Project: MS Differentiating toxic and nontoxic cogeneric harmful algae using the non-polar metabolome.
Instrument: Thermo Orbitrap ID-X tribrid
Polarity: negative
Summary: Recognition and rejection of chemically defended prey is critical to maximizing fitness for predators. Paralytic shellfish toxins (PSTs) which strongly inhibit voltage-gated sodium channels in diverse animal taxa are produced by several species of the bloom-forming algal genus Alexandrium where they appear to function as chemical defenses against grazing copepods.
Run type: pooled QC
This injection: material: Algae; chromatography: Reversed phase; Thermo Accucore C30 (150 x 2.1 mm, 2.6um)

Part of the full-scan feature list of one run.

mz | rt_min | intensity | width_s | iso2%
1742.000 | 2.75 | 2.9e5 | 3 | -
873.504 | 2.75 | 2.2e5 | 4 | -
395.353 | 2.75 | 2.1e5 | 8 | -
685.490 | 2.75 | 2.0e5 | 5 | -
1746.024 | 2.75 | 1.8e5 | 3 | -
511.474 | 2.75 | 1.8e5 | 3 | -
763.573 | 2.75 | 1.8e5 | 4 | -
927.618 | 2.75 | 1.5e5 | 3 | -
789.495 | 2.75 | 1.5e5 | 4 | -
787.464 | 2.76 | 5.8e5 | 4 | -
507.222 | 2.76 | 4.0e5 | 3 | -
649.541 | 2.76 | 3.3e5 | 4 | -
1644.056 | 2.76 | 3.2e5 | 4 | -
1342.897 | 2.76 | 1.9e5 | 2 | -
761.488 | 2.76 | 1.5e5 | 3 | -
173.436 | 2.77 | 3.5e5 | 4 | -
784.510 | 2.77 | 1.4e5 | 4 | -
1628.058 | 2.77 | 1.4e5 | 4 | -
1531.926 | 2.77 | 4.2e5 | 3 | 45
857.506 | 2.77 | 3.8e5 | 6 | -
671.428 | 2.77 | 2.6e5 | 4 | -
818.083 | 2.77 | 2.4e5 | 3 | -
804.925 | 2.77 | 2.4e5 | 3 | -
509.277 | 2.77 | 1.9e5 | 4 | -
923.447 | 2.77 | 1.6e5 | 4 | -
852.568 | 2.77 | 1.3e5 | 4 | -
701.440 | 2.77 | 1.3e5 | 8 | -
861.593 | 2.78 | 5.7e5 | 7 | -
697.407 | 2.78 | 4.4e5 | 8 | -
1501.904 | 2.78 | 3.8e5 | 4 | 77
858.574 | 2.78 | 3.8e5 | 7 | -
866.470 | 2.78 | 2.7e5 | 4 | -
683.428 | 2.78 | 2.3e5 | 7 | -
1645.919 | 2.78 | 2.1e5 | 4 | -
991.520 | 2.78 | 1.9e5 | 3 | -
710.485 | 2.78 | 1.9e5 | 6 | -
824.313 | 2.78 | 1.4e5 | 3 | -
202.993 | 2.78 | 1.3e5 | 3 | -
1141.618 | 2.78 | 1.3e5 | 4 | -
765.445 | 2.78 | 1.2e5 | 4 | -
798.913 | 2.78 | 1.2e5 | 3 | -
682.526 | 2.79 | 5.2e5 | 5 | -
835.467 | 2.79 | 3.4e5 | 4 | -
783.506 | 2.79 | 3.0e5 | 4 | -
457.402 | 2.79 | 2.5e5 | 3 | -
896.611 | 2.79 | 2.4e5 | 3 | -
637.432 | 2.80 | 5.7e5 | 5 | -
847.521 | 2.80 | 5.3e5 | 4 | -
722.472 | 2.80 | 3.6e5 | 7 | -
1643.052 | 2.80 | 3.3e5 | 5 | -
836.470 | 2.80 | 3.0e5 | 3 | -
480.370 | 2.80 | 2.9e5 | 3 | -
683.474 | 2.80 | 2.9e5 | 5 | -
835.525 | 2.80 | 2.7e5 | 3 | -
561.416 | 2.80 | 1.4e5 | 3 | -
673.407 | 2.80 | 1.4e5 | 9 | -
839.458 | 2.80 | 1.3e5 | 5 | -
1765.952 | 2.80 | 1.3e5 | 5 | -
663.520 | 2.80 | 1.2e5 | 3 | -
451.380 | 2.81 | 5.2e5 | 4 | -
541.412 | 2.81 | 3.9e5 | 4 | -
452.383 | 2.81 | 2.7e5 | 4 | -
649.468 | 2.81 | 2.5e5 | 4 | -
780.473 | 2.81 | 2.3e5 | 4 | -
837.461 | 2.81 | 1.7e5 | 3 | -
714.467 | 2.81 | 1.6e5 | 4 | -
581.515 | 2.81 | 1.4e5 | 3 | -
1262.914 | 2.81 | 1.3e5 | 5 | -
565.520 | 2.82 | 3.0e5 | 2 | -
851.564 | 2.82 | 2.6e5 | 10 | -
639.484 | 2.82 | 2.1e5 | 8 | -
825.471 | 2.82 | 1.9e5 | 4 | -
624.529 | 2.82 | 1.6e5 | 9 | -
806.528 | 2.82 | 1.5e5 | 3 | -
936.605 | 2.82 | 1.4e5 | 3 | -
734.483 | 2.82 | 1.3e5 | 3 | -
695.391 | 2.82 | 1.3e5 | 4 | -
1366.980 | 2.82 | 1.2e5 | 2 | -
961.606 | 2.83 | 5.0e5 | 4 | 24
1771.034 | 2.83 | 4.9e5 | 3 | -
715.418 | 2.83 | 4.7e5 | 3 | -
509.459 | 2.83 | 2.7e5 | 8 | -
881.575 | 2.83 | 2.5e5 | 10 | -
833.509 | 2.83 | 2.2e5 | 4 | -
707.583 | 2.83 | 1.8e5 | 9 | -
757.465 | 2.83 | 1.7e5 | 3 | -
767.451 | 2.83 | 1.7e5 | 6 | -
451.416 | 2.83 | 1.6e5 | 3 | -
744.454 | 2.83 | 1.3e5 | 2 | -
967.666 | 2.84 | 3.6e5 | 5 | -
667.396 | 2.84 | 2.1e5 | 4 | -
788.486 | 2.85 | 6.0e5 | 4 | -
931.689 | 2.85 | 3.6e5 | 4 | -
1073.558 | 2.85 | 2.3e5 | 7 | -
602.445 | 2.85 | 2.0e5 | 4 | -
591.499 | 2.85 | 1.9e5 | 13 | -
1357.917 | 2.85 | 1.9e5 | 2 | -
743.449 | 2.85 | 1.4e5 | 8 | -
957.559 | 2.86 | 4.8e5 | 3 | -
929.463 | 2.86 | 4.6e5 | 6 | -
1117.542 | 2.86 | 2.6e5 | 6 | -
806.917 | 2.86 | 1.8e5 | 4 | -
695.583 | 2.86 | 1.3e5 | 18 | -
756.527 | 2.86 | 1.3e5 | 3 | -
173.435 | 2.87 | 4.9e5 | 5 | -
1726.042 | 2.87 | 4.7e5 | 3 | 78
820.122 | 2.87 | 1.7e5 | 4 | -
762.516 | 2.87 | 1.5e5 | 4 | -
925.463 | 2.87 | 1.4e5 | 4 | -
588.430 | 2.87 | 1.2e5 | 2 | -
830.470 | 2.88 | 6.7e5 | 6 | -
1916.126 | 2.88 | 6.3e5 | 3 | 57
911.586 | 2.88 | 4.4e5 | 6 | -
767.474 | 2.88 | 4.0e5 | 4 | -
861.483 | 2.88 | 2.5e5 | 4 | -
767.463 | 2.88 | 2.2e5 | 2 | -
596.333 | 2.88 | 1.8e5 | 3 | -
829.532 | 2.88 | 1.3e5 | 5 | -
522.462 | 2.88 | 1.3e5 | 12 | -
505.333 | 2.88 | 1.2e5 | 6 | -
761.488 | 2.88 | 3.8e5 | 4 | -
563.431 | 2.88 | 2.6e5 | 4 | -
703.456 | 2.88 | 2.2e5 | 8 | -
459.327 | 2.88 | 2.1e5 | 4 | -
868.486 | 2.88 | 2.1e5 | 6 | -
1850.851 | 2.88 | 1.3e5 | 10 | -
682.490 | 2.89 | 7.1e5 | 3 | -
680.511 | 2.89 | 3.4e5 | 8 | -
959.564 | 2.89 | 1.5e5 | 6 | -
724.501 | 2.89 | 1.4e5 | 4 | -
1535.957 | 2.89 | 1.4e5 | 3 | -
721.469 | 2.90 | 5.2e5 | 3 | -
580.339 | 2.90 | 4.6e5 | 3 | -
680.474 | 2.90 | 3.7e5 | 3 | -
957.544 | 2.90 | 3.5e5 | 4 | -
1008.579 | 2.90 | 2.4e5 | 6 | -
443.248 | 2.90 | 2.4e5 | 3 | -
509.422 | 2.90 | 2.2e5 | 6 | -
707.583 | 2.90 | 2.0e5 | 6 | -
589.447 | 2.90 | 1.8e5 | 3 | -
525.454 | 2.90 | 1.8e5 | 6 | -
711.459 | 2.90 | 1.7e5 | 2 | -
655.392 | 2.90 | 1.7e5 | 6 | -
733.490 | 2.90 | 1.6e5 | 15 | -
156.066 | 2.90 | 1.6e5 | 10 | -
665.381 | 2.90 | 1.5e5 | 3 | -
624.528 | 2.90 | 1.2e5 | 6 | -
663.520 | 2.90 | 1.2e5 | 6 | -
539.469 | 2.91 | 7.7e5 | 6 | -
747.484 | 2.91 | 6.4e5 | 7 | -
565.483 | 2.91 | 5.8e5 | 8 | -
663.448 | 2.91 | 4.4e5 | 9 | -
521.459 | 2.91 | 3.9e5 | 8 | -
595.494 | 2.91 | 3.8e5 | 6 | -
861.593 | 2.91 | 3.5e5 | 4 | -
637.541 | 2.91 | 3.2e5 | 10 | -
803.197 | 2.91 | 2.7e5 | 3 | -
563.504 | 2.91 | 2.5e5 | 9 | -
581.478 | 2.91 | 2.1e5 | 6 | -
523.438 | 2.91 | 1.9e5 | 8 | -
597.509 | 2.91 | 1.8e5 | 5 | -
679.552 | 2.91 | 1.8e5 | 19 | -
533.459 | 2.91 | 1.8e5 | 9 | -
927.533 | 2.91 | 1.8e5 | 4 | -
695.547 | 2.91 | 1.4e5 | 11 | -
683.391 | 2.91 | 1.2e5 | 4 | -
1027.564 | 2.92 | 7.0e5 | 3 | -
950.601 | 2.92 | 3.5e5 | 4 | -
466.399 | 2.92 | 2.1e5 | 8 | -
669.437 | 2.92 | 1.4e5 | 3 | -
173.436 | 2.92 | 1.3e5 | 4 | -
853.456 | 2.92 | 1.3e5 | 3 | -
787.467 | 2.93 | 4.1e5 | 3 | -
611.525 | 2.93 | 2.1e5 | 10 | -
872.010 | 2.93 | 1.9e5 | 2 | -
487.395 | 2.93 | 1.9e5 | 4 | -
623.489 | 2.93 | 1.7e5 | 8 | -
655.413 | 2.93 | 1.7e5 | 3 | -
231.932 | 2.93 | 1.5e5 | 6 | -
610.513 | 2.93 | 1.5e5 | 9 | -
1262.913 | 2.93 | 1.2e5 | 4 | -
453.359 | 2.93 | 1.2e5 | 4 | -
1047.552 | 2.94 | 2.4e5 | 3 | -
778.457 | 2.94 | 2.4e5 | 4 | -
654.450 | 2.94 | 2.0e5 | 3 | -
772.491 | 2.94 | 1.4e5 | 4 | -
423.007 | 2.94 | 1.2e5 | 7 | -
560.398 | 2.94 | 1.2e5 | 4 | -
355.285 | 2.94 | 1.2e5 | 4 | -
898.627 | 2.95 | 6.8e5 | 4 | -
823.569 | 2.95 | 6.7e5 | 4 | -
867.559 | 2.95 | 3.3e5 | 6 | -
403.346 | 2.95 | 3.2e5 | 3 | -
299.099 | 2.95 | 2.4e5 | 10 | -
527.353 | 2.95 | 2.2e5 | 4 | -
895.590 | 2.95 | 1.9e5 | 4 | -
547.475 | 2.95 | 1.8e5 | 4 | -
391.001 | 2.95 | 1.2e5 | 17 | -
425.364 | 2.96 | 7.2e5 | 14 | -
806.564 | 2.96 | 6.8e5 | 3 | -
579.499 | 2.96 | 4.8e5 | 9 | -
462.359 | 2.96 | 4.7e5 | 5 | -
705.429 | 2.96 | 3.8e5 | 3 | -
781.752 | 2.96 | 2.3e5 | 2 | -
732.467 | 2.96 | 2.2e5 | 3 | -
623.452 | 2.96 | 2.2e5 | 5 | -
1002.689 | 2.96 | 2.2e5 | 4 | -
903.472 | 2.96 | 2.1e5 | 4 | -
409.369 | 2.96 | 2.0e5 | 7 | -
770.543 | 2.96 | 1.7e5 | 3 | -
638.544 | 2.96 | 1.5e5 | 7 | -
596.497 | 2.96 | 1.5e5 | 14 | -
936.606 | 2.96 | 1.5e5 | 4 | -
481.363 | 2.96 | 1.4e5 | 3 | -
741.434 | 2.96 | 1.4e5 | 4 | -
667.479 | 2.96 | 1.3e5 | 8 | -
857.486 | 2.96 | 1.2e5 | 5 | -
883.483 | 2.97 | 5.5e5 | 2 | -
1255.670 | 2.97 | 4.8e5 | 4 | 30
664.479 | 2.97 | 4.6e5 | 9 | -
827.496 | 2.97 | 3.9e5 | 3 | -
565.447 | 2.97 | 3.7e5 | 3 | -
691.479 | 2.97 | 2.8e5 | 6 | -
467.448 | 2.97 | 2.7e5 | 7 | -
577.483 | 2.97 | 2.6e5 | 5 | -
667.396 | 2.97 | 2.2e5 | 5 | -
764.532 | 2.97 | 2.0e5 | 3 | -
727.418 | 2.97 | 1.8e5 | 3 | -
681.514 | 2.97 | 1.7e5 | 3 | -
779.466 | 2.97 | 1.5e5 | 3 | -
689.500 | 2.97 | 1.4e5 | 4 | -
737.594 | 2.97 | 1.3e5 | 27 | -
850.569 | 2.97 | 1.2e5 | 2 | -
553.483 | 2.98 | 8.0e5 | 11 | -
665.417 | 2.98 | 7.7e5 | 4 | 11
926.600 | 2.98 | 1.5e5 | 4 | -
696.506 | 2.99 | 6.7e5 | 4 | 13
668.511 | 2.99 | 3.9e5 | 5 | -
814.548 | 2.99 | 3.8e5 | 5 | 20
1609.992 | 2.99 | 2.1e5 | 3 | -
1212.916 | 2.99 | 1.5e5 | 12 | -
497.422 | 2.99 | 1.4e5 | 21 | -
695.510 | 3.00 | 5.1e5 | 7 | 50
793.490 | 3.00 | 2.3e5 | 3 | -
856.485 | 3.00 | 2.2e5 | 4 | -
796.558 | 3.00 | 1.4e5 | 6 | -
301.217 | 3.00 | 1.2e5 | 3 | -
1588.985 | 3.00 | 1.2e5 | 2 | -
465.396 | 3.00 | 6.3e5 | 4 | -
618.458 | 3.00 | 4.8e5 | 4 | -
170.833 | 3.00 | 3.3e5 | 3 | -
828.518 | 3.00 | 3.0e5 | 3 | -
693.567 | 3.00 | 1.9e5 | 13 | -
629.455 | 3.00 | 1.7e5 | 5 | -
723.578 | 3.00 | 1.7e5 | 3 | -
1701.982 | 3.00 | 1.4e5 | 3 | -
793.475 | 3.00 | 1.3e5 | 4 | -
832.616 | 3.00 | 1.2e5 | 3 | -
765.589 | 3.00 | 1.2e5 | 3 | -
1732.014 | 3.01 | 7.2e5 | 3 | 74
1631.981 | 3.01 | 6.2e5 | 3 | -
741.495 | 3.01 | 5.1e5 | 6 | -
172.830 | 3.01 | 2.1e5 | 3 | -
1824.078 | 3.01 | 2.0e5 | 3 | 67
1005.502 | 3.01 | 1.9e5 | 4 | -
792.505 | 3.01 | 1.9e5 | 6 | -
168.836 | 3.01 | 1.7e5 | 3 | -
651.484 | 3.01 | 1.7e5 | 7 | -
346.177 | 3.01 | 1.6e5 | 4 | -
865.492 | 3.01 | 1.5e5 | 4 | -
898.573 | 3.01 | 1.4e5 | 6 | -
589.447 | 3.01 | 1.4e5 | 3 | -
1531.950 | 3.02 | 4.4e5 | 3 | -
940.513 | 3.02 | 3.2e5 | 4 | -
835.501 | 3.02 | 2.7e5 | 4 | -
702.443 | 3.02 | 1.2e5 | 3 | -
851.495 | 3.03 | 6.8e5 | 4 | 14
1771.115 | 3.03 | 2.5e5 | 3 | -
967.665 | 3.03 | 2.5e5 | 6 | -
941.516 | 3.03 | 1.7e5 | 3 | -
905.471 | 3.03 | 1.3e5 | 4 | -
160.842 | 3.03 | 1.3e5 | 2 | -
383.353 | 3.04 | 3.8e5 | 7 | -
771.484 | 3.04 | 1.3e5 | 4 | -
805.439 | 3.05 | 1.5e5 | 3 | -
1044.604 | 3.05 | 1.5e5 | 3 | -
966.587 | 3.05 | 1.2e5 | 3 | -
837.585 | 3.06 | 4.6e5 | 4 | -
781.478 | 3.07 | 3.5e5 | 4 | -
802.548 | 3.07 | 3.2e5 | 4 | -
897.570 | 3.07 | 2.6e5 | 7 | -
764.436 | 3.08 | 5.6e5 | 3 | -
505.333 | 3.08 | 5.4e5 | 4 | -
439.380 | 3.08 | 5.2e5 | 12 | -
931.688 | 3.08 | 3.4e5 | 4 | -
725.439 | 3.08 | 2.7e5 | 3 | -
937.534 | 3.08 | 2.5e5 | 3 | -
502.355 | 3.08 | 1.8e5 | 3 | -
805.466 | 3.08 | 1.7e5 | 3 | -
883.483 | 3.08 | 1.7e5 | 4 | -
859.546 | 3.08 | 1.7e5 | 3 | -
667.397 | 3.08 | 1.6e5 | 3 | -
814.530 | 3.08 | 1.6e5 | 3 | -
751.609 | 3.08 | 1.4e5 | 18 | -
641.463 | 3.08 | 1.4e5 | 6 | -
771.444 | 3.08 | 1.4e5 | 3 | -
323.013 | 3.08 | 1.4e5 | 15 | -
679.588 | 3.08 | 1.3e5 | 12 | -
639.557 | 3.08 | 1.3e5 | 7 | -
550.413 | 3.08 | 1.2e5 | 3 | -
694.571 | 3.08 | 1.2e5 | 6 | -
305.023 | 3.08 | 1.2e5 | 4 | -
567.499 | 3.09 | 5.7e5 | 3 | -
651.557 | 3.09 | 3.9e5 | 9 | -
704.495 | 3.09 | 3.8e5 | 3 | -
668.466 | 3.09 | 3.1e5 | 2 | -
480.451 | 3.09 | 2.2e5 | 3 | -
792.473 | 3.09 | 2.1e5 | 2 | -
832.476 | 3.09 | 2.0e5 | 4 | -
715.455 | 3.09 | 1.9e5 | 4 | -
672.497 | 3.09 | 1.8e5 | 4 | -
741.433 | 3.09 | 1.7e5 | 3 | -
539.506 | 3.09 | 1.7e5 | 9 | -
499.321 | 3.09 | 1.6e5 | 2 | -
691.588 | 3.09 | 1.6e5 | 9 | -
159.975 | 3.09 | 1.5e5 | 3 | -
832.512 | 3.09 | 1.5e5 | 4 | -
727.454 | 3.09 | 1.4e5 | 4 | -
966.532 | 3.09 | 1.3e5 | 3 | -
881.575 | 3.09 | 1.3e5 | 3 | -
674.472 | 3.09 | 1.3e5 | 10 | -
749.630 | 3.09 | 1.2e5 | 21 | -
709.599 | 3.09 | 1.2e5 | 20 | -
663.448 | 3.10 | 4.6e5 | 8 | -
702.472 | 3.10 | 1.9e5 | 3 | -
481.463 | 3.10 | 1.7e5 | 9 | -
648.484 | 3.10 | 1.6e5 | 5 | -
861.513 | 3.10 | 1.4e5 | 2 | -
367.241 | 3.10 | 1.2e5 | 2 | -
765.589 | 3.10 | 1.2e5 | 9 | -
669.404 | 3.11 | 6.3e5 | 4 | -
1543.055 | 3.11 | 5.3e5 | 3 | 45
858.501 | 3.11 | 4.9e5 | 4 | 31
791.511 | 3.11 | 2.9e5 | 8 | -
855.595 | 3.11 | 2.3e5 | 4 | -
795.506 | 3.11 | 1.8e5 | 4 | -
715.479 | 3.11 | 1.7e5 | 10 | -
1401.980 | 3.11 | 1.3e5 | 2 | -
953.494 | 3.11 | 1.3e5 | 3 | -
625.541 | 3.11 | 1.2e5 | 17 | -
1673.098 | 3.12 | 7.1e5 | 3 | 49
760.454 | 3.12 | 5.0e5 | 4 | -
896.517 | 3.12 | 2.8e5 | 4 | -
283.265 | 3.12 | 2.7e5 | 4 | -
1253.774 | 3.12 | 1.8e5 | 4 | -
373.010 | 3.12 | 1.7e5 | 9 | -
744.460 | 3.12 | 1.6e5 | 4 | -
670.457 | 3.12 | 1.3e5 | 6 | -
750.514 | 3.12 | 1.8e5 | 4 | -
685.443 | 3.12 | 1.6e5 | 3 | -
951.549 | 3.12 | 1.3e5 | 7 | -
700.492 | 3.12 | 1.3e5 | 6 | -
768.527 | 3.13 | 4.4e5 | 5 | -
921.650 | 3.13 | 1.2e5 | 4 | -
593.406 | 3.14 | 8.0e5 | 4 | 19
669.452 | 3.14 | 2.9e5 | 5 | -
549.490 | 3.14 | 2.9e5 | 8 | -
763.389 | 3.14 | 2.0e5 | 4 | -
939.530 | 3.15 | 7.5e5 | 3 | 18
1559.980 | 3.15 | 6.0e5 | 3 | 48
662.446 | 3.15 | 2.9e5 | 4 | -
574.414 | 3.15 | 2.8e5 | 3 | -
729.472 | 3.15 | 2.0e5 | 6 | 51
677.572 | 3.15 | 1.6e5 | 21 | -
969.524 | 3.15 | 1.2e5 | 6 | -
729.516 | 3.15 | 1.2e5 | 6 | -
615.463 | 3.16 | 6.5e5 | 4 | 11
741.471 | 3.16 | 5.8e5 | 4 | -
673.468 | 3.16 | 2.9e5 | 11 | -
1055.596 | 3.16 | 2.9e5 | 4 | -
728.459 | 3.16 | 2.6e5 | 3 | -
696.542 | 3.16 | 2.5e5 | 6 | -
703.456 | 3.16 | 2.3e5 | 7 | -
680.510 | 3.16 | 2.3e5 | 4 | -
231.932 | 3.16 | 2.0e5 | 5 | -
1253.824 | 3.16 | 1.5e5 | 2 | -
766.547 | 3.17 | 6.1e5 | 4 | 13
1527.942 | 3.17 | 5.5e5 | 3 | 45
818.496 | 3.17 | 4.2e5 | 2 | -
686.477 | 3.17 | 3.8e5 | 3 | 42
397.369 | 3.17 | 3.7e5 | 6 | -
641.478 | 3.17 | 3.0e5 | 4 | -
170.833 | 3.17 | 2.6e5 | 2 | -
692.421 | 3.17 | 2.6e5 | 3 | -
879.503 | 3.17 | 2.4e5 | 3 | -
767.469 | 3.17 | 2.3e5 | 3 | -
201.802 | 3.17 | 2.1e5 | 2 | -
951.532 | 3.17 | 2.1e5 | 3 | -
409.311 | 3.17 | 2.1e5 | 3 | -
568.502 | 3.17 | 2.1e5 | 4 | -
